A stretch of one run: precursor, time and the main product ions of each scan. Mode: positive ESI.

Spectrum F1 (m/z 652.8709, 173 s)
89.056 7
133.082 33
177.108 8
325.199 4
331.167 5
335.182 4
337.105 100
338.105 11
351.182 5
419.225 5
437.234 5
644.353 11
644.861 15
645.354 6

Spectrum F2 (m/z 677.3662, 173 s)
89.056 4
133.084 11
177.111 2
283.175 3
337.106 7
365.138 12
481.262 2
666.372 7
666.879 4
674.353 15
674.857 15
675.367 7
675.861 4
677.364 100

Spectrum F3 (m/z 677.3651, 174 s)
89.056 3
133.082 8
177.110 3
337.103 2
365.136 8
367.206 2
437.222 2
666.371 11
666.870 3
674.354 18
674.860 12
675.353 7
675.861 3
677.364 100

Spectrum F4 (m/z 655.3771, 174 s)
89.056 100
131.065 19
133.082 63
177.111 65
239.150 20
287.151 19
325.198 16
337.107 59
338.110 61
644.362 17
644.865 25
652.336 46
652.848 48
653.356 31

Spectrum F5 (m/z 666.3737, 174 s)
89.056 55
133.084 86
177.115 24
305.159 40
323.183 23
325.199 25
349.181 28
351.219 34
353.195 39
393.207 26
437.232 34
481.261 43
655.887 40
666.372 100

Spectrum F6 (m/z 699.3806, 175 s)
89.056 3
133.083 4
177.112 2
217.102 1
243.130 1
666.374 1
688.384 10
688.884 5
689.389 4
696.369 20
696.878 13
697.375 12
697.872 3
699.377 100

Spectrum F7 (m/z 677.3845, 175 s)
89.054 68
133.083 83
177.112 62
221.139 23
337.106 41
363.178 22
365.137 100
365.191 21
415.252 21
666.373 36
666.874 24
674.354 71
674.859 55
675.362 34

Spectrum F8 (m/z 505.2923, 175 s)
89.055 100
133.082 60
134.087 23
144.075 42
166.090 48
177.110 49
188.105 28
210.115 50
221.138 18
254.141 28
293.169 20
502.251 18
503.265 91
503.599 23

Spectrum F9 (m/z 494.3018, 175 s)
87.039 14
89.056 39
124.076 22
133.084 100
155.098 22
177.112 75
178.116 19
199.125 14
221.135 34
233.073 15
281.135 25
283.150 24
491.264 13
491.766 12

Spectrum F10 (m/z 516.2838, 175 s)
89.055 5
133.083 4
135.118 3
149.092 3
175.148 3
211.168 5
276.154 3
307.154 7
309.170 4
505.301 2
513.269 4
513.799 5
514.286 3
516.283 100

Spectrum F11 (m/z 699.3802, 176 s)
87.039 2
89.055 9
125.094 2
131.067 3
133.084 18
177.108 7
283.174 5
327.198 2
493.168 3
688.378 6
696.372 14
696.882 8
697.382 7
699.378 100

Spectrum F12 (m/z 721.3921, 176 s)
89.054 2
133.083 5
219.120 1
245.156 1
327.199 1
419.231 1
481.256 1
710.397 5
710.893 2
718.380 15
718.888 10
719.381 5
719.890 3
721.389 100

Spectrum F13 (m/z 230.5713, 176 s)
105.030 100
106.033 10
145.013 6
149.058 23
150.060 13
160.988 12
163.026 29
179.000 17
181.036 13
197.011 54
207.054 23
215.023 44
225.063 15
226.073 4

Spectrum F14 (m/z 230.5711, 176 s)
105.030 100
106.033 7
145.014 10
149.057 21
150.059 10
160.987 8
163.025 16
165.032 2
179.001 18
181.039 12
197.013 37
207.052 18
215.022 39
225.063 12

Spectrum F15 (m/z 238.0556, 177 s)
97.060 11
105.030 100
109.060 10
137.094 13
146.016 12
149.055 62
150.060 12
179.105 9
194.962 10
211.096 16
212.982 16
219.097 10
229.098 10
230.086 9

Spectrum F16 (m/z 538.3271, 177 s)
89.057 64
102.065 13
124.074 20
133.084 100
146.091 13
155.096 41
166.087 15
175.096 17
177.110 76
199.132 14
221.136 30
230.074 16
233.078 15
535.286 13

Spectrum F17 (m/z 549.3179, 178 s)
89.055 9
133.083 6
144.077 4
166.087 5
177.111 5
188.102 7
210.118 6
232.130 7
233.075 16
337.106 100
337.199 4
338.107 18
339.115 3
547.295 5

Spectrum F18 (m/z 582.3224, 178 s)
133.080 3
144.073 2
166.092 3
177.109 4
188.100 2
221.137 2
267.154 3
276.159 2
571.830 4
579.316 5
579.834 5
580.315 2
580.360 3
582.322 100

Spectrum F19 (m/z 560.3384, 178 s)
87.041 15
89.055 57
102.064 22
124.078 15
131.068 11
133.083 100
155.096 21
177.111 64
199.127 40
221.138 23
243.155 17
265.165 11
337.100 11
351.181 21

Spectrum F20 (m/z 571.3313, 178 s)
89.056 55
133.082 100
144.075 47
166.089 49
177.112 58
188.103 43
210.115 31
221.138 15
232.128 17
254.142 24
361.157 11
365.138 35
569.316 17
571.337 12

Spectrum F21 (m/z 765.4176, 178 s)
89.055 19
133.085 24
177.111 10
219.118 9
335.183 8
351.215 7
437.249 10
451.264 9
481.266 10
754.929 9
762.422 15
762.912 20
763.431 7
765.414 100

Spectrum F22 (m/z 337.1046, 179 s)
125.093 1
155.103 2
181.050 1
182.050 1
186.060 1
195.099 1
196.069 1
221.078 3
258.118 1
277.157 1
290.154 1
335.106 1
335.183 30
337.105 100

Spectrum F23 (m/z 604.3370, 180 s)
89.055 5
133.084 7
166.088 5
177.110 5
188.102 4
232.131 3
243.153 2
337.107 2
365.139 2
593.346 4
601.328 5
601.856 8
602.356 4
604.336 100

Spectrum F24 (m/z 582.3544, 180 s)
89.056 77
124.077 21
133.085 100
155.097 35
166.092 17
177.111 77
199.124 36
221.138 55
265.163 21
335.181 15
337.108 21
571.324 19
579.305 15
579.345 17

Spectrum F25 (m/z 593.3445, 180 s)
89.057 70
133.083 62
144.077 29
166.091 34
177.110 47
188.102 45
210.115 40
221.139 26
254.150 21
280.156 22
335.179 35
337.103 100
351.214 20
591.313 43

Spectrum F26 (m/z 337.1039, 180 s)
95.081 1
107.044 2
123.118 1
147.114 1
175.091 1
182.044 1
234.060 1
307.145 1
317.168 3
321.212 2
327.161 1
335.143 2
335.183 43
337.105 100

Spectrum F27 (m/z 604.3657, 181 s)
87.041 15
89.056 38
131.067 14
133.083 100
168.104 20
177.112 57
199.123 20
221.138 47
243.150 16
265.162 17
277.106 22
337.106 28
351.207 21
365.137 24

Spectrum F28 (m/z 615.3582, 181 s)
89.056 67
133.081 100
144.075 41
166.089 42
177.112 71
188.103 67
210.119 74
221.134 36
232.131 71
277.101 44
283.172 53
611.829 57
612.322 65
613.350 48

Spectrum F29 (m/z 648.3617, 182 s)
89.055 3
133.083 5
166.091 5
177.111 6
232.134 2
305.136 3
333.166 2
337.105 39
338.110 6
637.870 3
645.347 4
645.878 7
646.386 8
648.364 100

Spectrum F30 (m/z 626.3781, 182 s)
89.055 10
133.083 15
146.090 3
155.096 6
177.110 10
199.123 5
221.137 8
243.161 3
541.017 4
559.020 3
622.028 8
622.942 3
623.031 100
624.033 30

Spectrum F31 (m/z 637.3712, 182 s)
89.057 27
133.083 100
144.072 33
166.087 66
177.112 38
188.101 23
210.117 48
276.160 38
277.109 24
351.213 22
437.907 23
634.340 34
635.338 26
637.370 64

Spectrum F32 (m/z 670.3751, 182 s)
89.057 2
133.083 3
177.109 1
181.049 2
188.103 3
210.117 2
254.139 2
353.201 2
659.384 5
659.880 3
667.364 4
667.899 10
668.398 7
670.375 100

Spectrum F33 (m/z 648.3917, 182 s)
89.055 33
124.074 10
133.084 80
134.085 10
166.088 14
177.111 44
199.125 20
221.136 14
243.153 14
287.179 12
337.105 100
338.110 16
645.327 9
646.889 8

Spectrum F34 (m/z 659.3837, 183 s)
89.056 100
133.083 89
144.074 44
166.088 87
177.111 41
181.049 75
188.103 47
210.116 35
221.138 45
232.127 58
343.100 67
365.137 32
656.349 41
656.894 47

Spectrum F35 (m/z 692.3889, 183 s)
89.055 2
133.083 5
144.074 2
177.110 2
221.131 1
351.216 2
379.214 1
681.400 4
681.898 2
682.401 1
689.368 2
689.908 14
690.411 9
692.387 100

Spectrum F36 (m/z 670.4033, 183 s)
87.039 12
89.056 61
124.079 15
133.084 100
155.101 14
166.089 17
177.111 82
199.125 25
221.136 31
243.154 17
287.176 15
667.368 19
667.902 26
668.395 27

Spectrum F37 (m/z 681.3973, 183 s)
89.053 26
133.083 52
166.088 30
177.112 32
188.105 16
232.135 21
337.103 60
339.182 19
365.138 100
365.185 22
366.144 24
367.211 24
679.361 18
681.401 17

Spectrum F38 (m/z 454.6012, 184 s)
89.055 100
102.063 25
133.084 67
144.074 47
146.092 19
155.100 33
166.088 63
177.108 45
178.114 25
188.105 33
210.116 20
221.137 31
452.232 41
452.269 97

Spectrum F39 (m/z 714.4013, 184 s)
89.052 2
133.083 2
166.090 3
177.108 1
188.104 2
265.143 2
349.189 2
365.149 1
703.409 5
703.913 2
711.386 5
711.925 18
712.425 13
714.401 100

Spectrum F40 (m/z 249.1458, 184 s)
115.049 4
135.075 4
142.066 7
145.096 4
149.058 4
154.056 5
159.062 4
185.131 4
207.150 4
215.062 5
223.096 4
231.073 7
232.094 4
249.146 100

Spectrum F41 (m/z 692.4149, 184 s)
89.055 51
133.083 100
165.089 25
177.108 54
221.134 31
243.152 29
265.160 72
351.167 28
351.216 26
365.132 24
367.207 24
379.206 28
689.910 40
690.413 29

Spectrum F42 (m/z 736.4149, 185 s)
89.055 3
144.075 2
177.111 2
188.100 2
210.114 2
391.177 2
419.243 2
725.421 5
725.917 2
726.405 2
733.405 4
733.933 20
734.435 12
736.412 100

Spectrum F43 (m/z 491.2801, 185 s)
80.051 14
87.040 15
89.055 93
102.063 28
124.078 26
133.084 100
144.076 23
146.093 16
155.099 27
166.088 14
168.106 11
177.112 45
199.124 15
221.138 13

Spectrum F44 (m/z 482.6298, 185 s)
80.048 15
89.056 100
102.064 37
124.081 18
133.084 70
144.075 34
146.092 17
166.093 32
177.111 99
188.100 22
210.118 29
221.138 30
479.257 16
480.273 24

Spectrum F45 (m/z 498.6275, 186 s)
80.051 15
89.056 33
102.065 18
124.080 17
133.083 100
144.074 28
146.091 12
155.095 12
166.089 30
177.111 39
188.102 14
232.131 14
496.600 30
496.932 14

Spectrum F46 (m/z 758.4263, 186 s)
89.056 9
133.083 12
146.089 4
177.109 6
188.106 2
199.125 5
221.136 3
265.165 4
337.109 6
399.201 4
755.416 6
755.938 6
756.457 6
758.426 100

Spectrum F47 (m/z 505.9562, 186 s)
80.050 17
87.039 11
89.056 71
102.063 38
124.078 25
133.083 100
146.092 17
155.098 34
166.090 7
168.105 9
177.110 63
188.104 12
199.123 14
221.137 21

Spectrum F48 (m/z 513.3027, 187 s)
89.054 69
124.077 26
133.083 100
144.075 45
146.091 31
155.098 25
166.088 30
177.110 49
188.104 47
210.115 11
221.136 25
232.125 15
511.279 35
511.610 41

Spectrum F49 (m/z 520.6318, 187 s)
80.050 17
87.040 9
89.056 76
102.065 31
124.078 28
133.083 100
146.092 13
155.097 33
166.088 11
177.111 61
178.113 10
199.124 10
221.137 18
243.148 10

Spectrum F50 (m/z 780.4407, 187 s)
89.056 6
133.084 5
155.096 4
177.111 11
219.139 4
265.156 4
360.223 3
383.212 3
507.289 3
731.418 3
769.455 5
777.957 9
778.455 12
780.439 100

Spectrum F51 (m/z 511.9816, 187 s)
80.051 36
89.055 74
102.063 23
124.076 21
133.084 100
144.075 56
166.087 46
177.111 55
188.103 48
210.119 26
243.159 17
337.101 17
509.280 29
509.326 27

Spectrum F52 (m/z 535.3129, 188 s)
80.050 10
87.041 9
89.055 87
102.063 27
124.078 27
133.083 100
144.075 11
146.091 20
155.098 33
166.088 9
168.104 10
177.110 71
199.125 19
221.136 30

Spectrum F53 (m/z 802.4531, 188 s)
79.050 3
133.087 6
144.074 3
169.101 5
177.111 10
221.136 4
227.130 3
289.178 3
375.188 4
655.236 4
799.429 6
799.971 10
800.476 10
802.453 100

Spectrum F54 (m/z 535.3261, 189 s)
80.049 18
87.039 13
89.055 71
102.062 23
124.078 24
133.084 100
146.092 19
155.097 32
166.085 9
177.110 56
188.103 10
199.126 15
210.114 11
221.138 20

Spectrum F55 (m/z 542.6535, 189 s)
89.055 49
102.066 16
124.078 31
133.083 100
144.075 17
146.090 30
166.089 41
177.110 48
188.101 34
210.115 37
243.149 16
337.106 35
540.625 29
540.962 30

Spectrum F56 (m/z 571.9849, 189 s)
89.056 27
124.078 11
133.083 42
144.074 19
166.088 20
177.111 28
188.102 18
199.124 7
210.115 13
221.138 10
232.129 8
569.980 26
570.314 21
571.984 100

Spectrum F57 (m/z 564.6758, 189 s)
80.050 15
89.056 66
102.064 29
124.078 34
133.084 100
146.092 19
155.097 43
166.089 12
168.105 11
177.110 67
199.124 21
221.138 31
243.151 10
337.105 15

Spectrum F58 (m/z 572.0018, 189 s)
89.055 78
124.078 30
133.083 100
144.075 37
155.095 22
166.089 39
177.111 59
188.103 43
210.116 28
221.137 30
232.130 28
243.149 22
569.976 32
570.312 26

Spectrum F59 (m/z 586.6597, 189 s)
89.055 25
124.078 12
133.083 40
144.075 13
166.089 19
177.110 28
188.102 20
210.114 11
221.139 12
232.129 9
254.144 8
584.654 18
584.989 19
586.660 100

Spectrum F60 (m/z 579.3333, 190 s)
87.039 16
89.055 88
102.064 25
124.077 33
133.083 100
144.075 15
146.091 19
155.098 36
166.089 19
168.104 15
177.111 77
199.124 30
221.137 37
243.150 14

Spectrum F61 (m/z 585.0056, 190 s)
89.056 57
102.064 26
124.078 15
133.083 100
144.076 16
166.088 28
177.110 72
188.104 30
199.126 23
210.115 24
221.138 29
232.130 25
265.163 18
583.368 17

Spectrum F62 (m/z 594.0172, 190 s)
80.051 11
89.056 62
102.064 35
124.078 33
133.083 100
144.076 11
146.092 20
155.097 25
166.089 16
168.105 14
177.111 63
199.124 34
221.138 30
265.164 12

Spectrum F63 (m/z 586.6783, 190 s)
89.056 100
124.077 30
133.083 91
144.074 44
155.096 40
166.089 35
177.112 74
188.103 39
210.115 28
221.137 34
232.132 29
254.140 25
584.650 32
584.985 30

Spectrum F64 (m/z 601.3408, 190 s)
89.056 28
124.077 15
133.083 57
144.076 16
166.088 35
177.112 35
188.102 27
199.125 13
221.138 14
243.149 13
254.142 12
599.329 16
599.671 18
601.334 100

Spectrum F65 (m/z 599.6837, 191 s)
80.050 18
89.055 73
102.064 19
124.078 18
133.083 100
144.076 44
146.093 19
155.096 22
166.089 54
177.111 57
188.102 32
210.116 23
221.137 32
254.146 18

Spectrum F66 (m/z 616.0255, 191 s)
89.056 45
124.078 17
133.083 100
144.073 26
146.092 15
166.089 47
177.110 61
188.103 46
210.115 36
221.137 19
232.130 29
254.144 19
614.005 30
614.344 24

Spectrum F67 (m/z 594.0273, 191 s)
80.050 13
89.055 82
102.064 30
124.077 27
133.083 100
144.074 14
146.091 20
155.098 28
177.109 59
188.102 15
199.124 22
221.138 30
265.143 12
265.163 13

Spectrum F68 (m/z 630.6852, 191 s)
89.056 27
133.083 43
144.074 13
146.090 8
155.098 9
166.090 19
177.111 33
188.100 17
210.114 12
221.137 9
254.141 14
628.681 14
629.019 20
630.685 100

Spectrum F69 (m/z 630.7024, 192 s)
89.055 86
124.078 41
133.083 100
144.074 56
146.093 27
155.096 34
166.088 59
177.111 87
188.102 35
210.118 32
221.138 62
232.128 23
628.681 51
629.024 39

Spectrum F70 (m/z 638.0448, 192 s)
87.039 16
89.055 58
102.064 22
124.078 31
133.083 100
144.074 15
146.092 20
155.098 38
175.095 13
177.110 69
188.102 22
199.125 31
221.139 45
265.166 16

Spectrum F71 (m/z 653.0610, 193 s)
89.055 60
102.063 17
124.079 27
133.083 83
146.092 23
155.097 25
166.088 16
168.105 17
177.111 79
199.125 36
221.137 43
243.150 25
337.104 100
338.108 18

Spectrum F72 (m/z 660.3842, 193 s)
89.056 65
133.083 98
144.077 50
146.092 37
166.088 84
177.112 100
188.103 38
199.123 43
210.116 36
221.137 52
232.132 36
254.142 48
658.029 43
658.368 77

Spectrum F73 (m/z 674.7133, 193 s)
89.058 19
133.084 50
144.075 16
166.089 28
177.111 27
188.101 17
199.124 7
210.116 11
221.138 15
232.129 11
254.142 9
672.706 9
673.054 17
674.711 100

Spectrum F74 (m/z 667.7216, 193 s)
87.040 15
89.056 69
102.063 20
124.078 37
133.083 100
146.091 18
155.098 28
166.088 17
177.111 51
188.104 24
199.124 28
221.136 51
243.149 30
265.162 25

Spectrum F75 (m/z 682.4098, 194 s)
89.054 57
124.078 17
133.083 100
155.099 27
168.108 15
177.111 82
188.103 21
199.124 19
221.138 41
243.152 14
337.103 26
365.137 61
680.040 15
680.382 17

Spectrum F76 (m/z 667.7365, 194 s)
89.055 85
133.084 100
146.092 27
155.096 21
166.089 27
177.111 86
188.105 23
199.126 43
210.116 22
221.140 42
232.128 18
243.151 39
335.187 14
351.214 17

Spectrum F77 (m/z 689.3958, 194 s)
89.060 14
133.082 62
166.088 18
177.110 55
188.100 16
210.117 16
221.135 34
254.140 10
265.165 19
276.159 15
335.184 10
687.374 24
687.715 20
689.387 100

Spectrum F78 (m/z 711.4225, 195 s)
89.056 52
102.062 23
124.077 19
133.084 100
155.096 42
166.087 20
168.104 20
177.109 57
199.125 22
221.137 57
232.132 22
254.143 33
265.160 25
335.182 23

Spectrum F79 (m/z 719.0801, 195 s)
89.055 15
133.082 24
166.086 19
177.111 26
188.104 15
221.137 14
232.128 9
351.213 19
405.186 9
409.260 9
716.720 11
717.087 26
717.414 29
719.071 100

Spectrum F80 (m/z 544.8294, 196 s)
89.056 48
102.063 30
124.080 33
133.083 92
146.092 33
155.097 27
166.090 17
168.102 16
177.111 56
199.122 25
221.138 20
233.080 15
335.182 20
337.105 100

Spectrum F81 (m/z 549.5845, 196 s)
89.054 21
124.076 25
133.084 89
144.071 13
146.090 14
155.098 17
166.089 51
177.104 13
188.101 19
221.135 13
233.079 27
337.107 100
338.107 19
547.292 14

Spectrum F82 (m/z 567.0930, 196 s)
80.049 22
89.055 52
124.078 63
133.083 100
155.099 52
166.086 20
168.105 30
177.111 53
199.125 20
221.137 27
337.104 71
564.323 16
565.315 36
565.368 60

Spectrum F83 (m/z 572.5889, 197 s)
87.040 24
89.056 63
102.062 23
124.078 62
133.083 100
146.089 29
155.097 34
166.088 33
177.113 50
188.103 48
210.114 24
337.104 34
365.139 44
569.291 23

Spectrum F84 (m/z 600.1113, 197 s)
87.039 22
89.055 90
102.064 28
124.077 57
133.084 100
146.094 33
155.098 24
166.090 23
177.111 67
190.120 28
210.116 26
221.140 28
597.360 45
598.330 22

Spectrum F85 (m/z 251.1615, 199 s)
105.038 6
135.086 6
189.114 5
192.105 5
193.103 8
193.131 7
194.093 7
197.041 5
200.096 6
203.128 5
211.097 8
229.091 7
232.078 5
251.161 100

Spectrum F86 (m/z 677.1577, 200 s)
80.049 23
89.055 27
102.065 44
124.079 31
133.083 91
168.107 24
177.113 64
210.116 22
221.140 41
243.154 21
337.106 52
338.104 25
349.181 20
365.134 100

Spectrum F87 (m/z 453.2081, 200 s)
133.084 4
209.078 6
225.110 5
335.183 34
336.189 6
375.221 6
377.192 7
389.160 4
393.229 13
394.228 5
417.272 5
450.248 5
451.266 100
453.210 49

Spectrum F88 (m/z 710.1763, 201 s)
89.055 32
133.083 73
146.093 18
155.097 20
166.084 31
177.110 100
199.123 31
221.134 22
243.152 22
337.118 19
365.137 36
367.185 18
441.213 22
707.364 37

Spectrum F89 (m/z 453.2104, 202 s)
231.136 5
291.151 6
303.142 4
309.168 7
310.172 8
315.117 4
335.188 14
336.181 5
361.231 4
393.225 7
406.322 4
451.189 4
451.270 85
453.210 100

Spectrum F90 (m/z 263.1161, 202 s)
81.066 2
123.118 1
128.110 1
176.123 1
186.990 1
192.142 2
193.147 2
194.080 2
221.156 1
229.977 2
247.152 1
259.116 1
261.109 100
263.115 26

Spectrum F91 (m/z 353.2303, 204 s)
99.041 3
133.094 2
183.068 2
217.081 2
231.136 2
233.090 3
235.170 2
244.087 2
278.135 2
315.127 2
335.185 2
351.153 2
351.212 11
353.229 100

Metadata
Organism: Homo sapiens
Mass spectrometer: maXis
Study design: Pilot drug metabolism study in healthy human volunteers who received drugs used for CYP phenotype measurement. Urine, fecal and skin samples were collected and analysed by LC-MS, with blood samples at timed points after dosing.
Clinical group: healthy
Material: skin
Dataset: DrugMetabolism
Repository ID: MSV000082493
